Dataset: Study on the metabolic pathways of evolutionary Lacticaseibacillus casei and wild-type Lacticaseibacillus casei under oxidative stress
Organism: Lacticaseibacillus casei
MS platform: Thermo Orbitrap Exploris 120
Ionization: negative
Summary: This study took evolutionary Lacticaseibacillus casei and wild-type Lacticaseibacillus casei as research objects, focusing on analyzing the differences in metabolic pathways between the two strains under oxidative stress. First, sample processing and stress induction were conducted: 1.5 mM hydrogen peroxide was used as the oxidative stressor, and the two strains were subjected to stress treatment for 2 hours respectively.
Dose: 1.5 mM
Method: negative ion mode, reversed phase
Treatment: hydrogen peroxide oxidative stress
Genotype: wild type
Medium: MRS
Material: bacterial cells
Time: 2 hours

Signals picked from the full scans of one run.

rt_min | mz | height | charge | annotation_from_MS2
5.54 | 116.9286 | 5.1e7 | - |
5.56 | 483.2731 | 4.7e6 | - | LPG 16:0, C22H45O9P [M-H]-
5.58 | 355.2489 | 3.5e6 | 1 | C20H35O5-
5.62 | 269.1548 | 1.4e7 | 1 | C18H21O2-
5.63 | 873.1010 | 4.1e6 | 1 |
5.65 | 101.9338 | 4.5e6 | - |
5.67 | 937.1135 | 3.9e6 | 1 |
5.70 | 295.2280 | 8.7e6 | 1 |
5.70 | 101.9338 | 4.7e6 | - |
5.74 | 89.0244 | 6.4e6 | - | C3H5O3-
5.78 | 101.9338 | 5.4e6 | - |
5.80 | 89.0244 | 6.2e6 | - | C3H5O3-
5.80 | 101.9338 | 5.4e6 | - |
5.88 | 325.1844 | 5.5e6 | - |
5.92 | 101.9338 | 5.1e6 | - |
6.02 | 101.9338 | 7.7e6 | 1 |
6.02 | 89.0244 | 5.5e6 | - | C3H5O3-
6.02 | 588.4670 | 5.5e6 | - |
6.03 | 283.1704 | 3.6e7 | 1 | C19H23O2-
6.05 | 311.2017 | 4.1e7 | 1 |
6.08 | 101.9338 | 5.9e6 | - |
6.09 | 250.1449 | 6.9e6 | 1 |
6.12 | 101.9337 | 6.0e6 | - |
6.15 | 299.2591 | 2.3e7 | 1 |
6.15 | 197.8080 | 2.2e7 | - |
6.15 | 195.8110 | 1.8e7 | - |
6.15 | 199.8051 | 1.1e7 | - |
6.18 | 101.9337 | 6.5e6 | - |
6.27 | 101.9338 | 6.8e6 | - |
6.28 | 89.0244 | 4.1e6 | - | C3H5O3-
6.33 | 101.9338 | 7.5e6 | - |
6.34 | 89.0244 | 3.8e6 | - | C3H5O3-
6.35 | 98.9392 | 3.7e6 | - |
6.40 | 98.9392 | 3.6e6 | - |
6.42 | 356.1867 | 8.6e6 | 1 | C21H26NO4-
6.45 | 145.9237 | 3.8e6 | - |
6.45 | 89.0244 | 3.7e6 | - | C3H5O3-
6.46 | 325.2174 | 1.7e7 | 1 | C22H29O2-
6.50 | 134.8947 | 1.3e7 | - |
6.50 | 98.9392 | 4.3e6 | - |
